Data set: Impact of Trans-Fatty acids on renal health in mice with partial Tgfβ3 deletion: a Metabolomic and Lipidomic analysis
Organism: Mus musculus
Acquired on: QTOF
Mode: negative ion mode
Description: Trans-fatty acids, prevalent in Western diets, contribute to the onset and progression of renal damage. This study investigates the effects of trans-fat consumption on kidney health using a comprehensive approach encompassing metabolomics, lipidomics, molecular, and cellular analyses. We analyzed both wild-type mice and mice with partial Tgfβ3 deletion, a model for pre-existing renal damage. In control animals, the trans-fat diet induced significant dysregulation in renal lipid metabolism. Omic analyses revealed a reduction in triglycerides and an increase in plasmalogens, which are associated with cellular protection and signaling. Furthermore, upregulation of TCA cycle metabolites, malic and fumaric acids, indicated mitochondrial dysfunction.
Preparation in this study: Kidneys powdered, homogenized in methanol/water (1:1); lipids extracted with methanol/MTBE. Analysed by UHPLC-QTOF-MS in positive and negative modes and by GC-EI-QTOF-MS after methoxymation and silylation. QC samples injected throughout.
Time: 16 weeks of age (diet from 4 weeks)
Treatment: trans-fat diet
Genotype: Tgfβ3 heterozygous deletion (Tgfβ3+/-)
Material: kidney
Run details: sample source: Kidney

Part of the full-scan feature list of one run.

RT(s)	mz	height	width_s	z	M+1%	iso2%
959	845.451	1.2e3	15	-	-	-
960	818.587	2.0e3	35	1	57	-
961	134.988	3.6e3	123	-	-	-
962	984.533	1.6e3	45	1	60	69
962	846.456	1.4e3	25	-	-	-
962	114.949	9.5e2	23	-	-	-
963	718.537	2.5e3	13	1	42	-
963	974.567	2.2e3	26	1	59	-
963	795.569	1.6e3	38	-	-	-
963	904.556	1.5e3	16	-	-	-
963	129.936	9.9e2	24	-	-	-
964	904.111	1.8e3	117	-	-	-
964	1015.543	1.5e3	32	1	63	-
964	711.540	1.0e3	23	-	-	-
965	977.132	3.8e3	117	-	-	-
965	930.645	1.1e3	12	-	-	-
965	1052.519	9.5e2	28	-	-	-
967	903.114	2.1e3	125	-	-	-
967	948.583	1.1e3	15	-	-	-
969	979.130	2.0e3	117	-	-	-
969	221.025	1.4e3	156	-	-	-
969	90.998	1.4e3	120	-	-	-
970	871.571	3.9e3	21	-	-	-
970	178.978	3.4e3	171	-	-	-
970	853.641	2.1e3	25	-	-	-
970	1028.057	1.4e3	12	-	-	-
971	770.562	3.7e3	54	-	-	-
973	1042.670	2.5e3	13	1	60	-
973	728.477	1.9e3	20	-	-	-
973	1028.552	1.6e3	15	-	-	-
974	1005.052	2.9e3	11	2	117	-
974	871.609	2.6e3	19	1	62	-
975	793.599	3.8e3	10	-	-	-
975	806.427	2.3e3	14	1	44	-
975	777.474	2.2e3	14	1	51	-
975	758.418	1.7e3	22	-	-	-
975	731.575	1.4e3	43	-	-	-
975	751.471	1.4e3	29	1	59	-
976	796.397	2.3e3	14	1	48	49
976	768.447	2.2e3	19	1	56	-
976	762.370	2.2e3	23	-	-	-
976	967.555	1.9e3	63	1	85	-
976	739.496	1.5e3	22	-	-	-
976	820.556	1.3e3	16	-	-	-
976	376.927	1.0e3	85	-	-	-
976	786.370	9.7e2	11	-	-	-
977	747.562	1.3e3	87	-	-	-
977	492.970	1.1e3	128	-	-	-
977	942.558	9.6e2	20	-	-	-
978	1152.761	3.1e3	13	1	64	-
978	754.477	2.9e3	19	-	-	-
978	874.577	2.4e3	31	1	59	-
978	787.590	1.4e3	19	-	-	-
978	920.554	1.3e3	44	-	-	-
978	980.128	1.1e3	120	-	-	-
978	792.447	1.1e3	13	-	-	-
978	1106.755	1.0e3	8	1	84	-
978	239.904	9.5e2	18	-	-	-
979	826.641	2.3e3	16	-	-	-
979	764.368	1.9e3	27	1	43	-
979	725.479	1.5e3	17	-	-	-
979	938.521	1.4e3	21	-	-	-
979	831.950	1.1e3	73	-	-	-
979	912.542	1.1e3	7	-	-	-
980	926.571	2.6e3	41	1	57	-
980	163.924	2.1e3	129	-	-	-
980	904.508	1.7e3	23	-	-	-
981	919.467	3.3e3	17	-	-	-
981	281.985	1.2e3	116	-	-	-
981	763.373	1.2e3	22	-	-	-
981	989.466	1.2e3	20	-	-	-
981	938.934	9.4e2	141	-	-	-
982	936.525	1.9e3	32	-	-	-
982	905.499	1.3e3	24	1	57	-
983	978.512	1.8e3	40	1	76	43
983	890.588	1.7e3	43	1	57	-
983	923.488	9.8e2	26	-	-	-
984	872.551	1.6e3	8	-	-	-
984	924.489	1.1e3	21	-	-	-
984	68.996	1.1e3	8	-	-	-
984	904.568	1.1e3	15	-	-	-
984	1006.511	9.8e2	11	-	-	-
985	913.578	2.2e3	23	1	59	-
985	988.461	2.2e3	15	-	-	-
985	1004.520	1.2e3	54	-	-	-
985	987.460	1.2e3	25	-	-	-
985	990.470	1.1e3	11	-	-	-
985	972.495	1.1e3	19	-	-	-
985	994.559	1.0e3	64	-	-	-
985	194.990	1.0e3	11	-	-	-
985	929.531	9.9e2	7	-	-	-
986	924.591	3.1e3	39	1	53	-
986	225.006	1.5e3	45	-	-	-
986	874.472	1.1e3	21	-	-	-
986	842.666	1.0e3	11	-	-	-
987	780.560	3.9e3	18	1	54	36
987	1056.451	9.5e2	19	-	-	-
988	1175.775	3.5e3	12	1	84	38
988	730.573	2.7e3	41	-	-	-
988	928.527	1.6e3	21	-	-	-
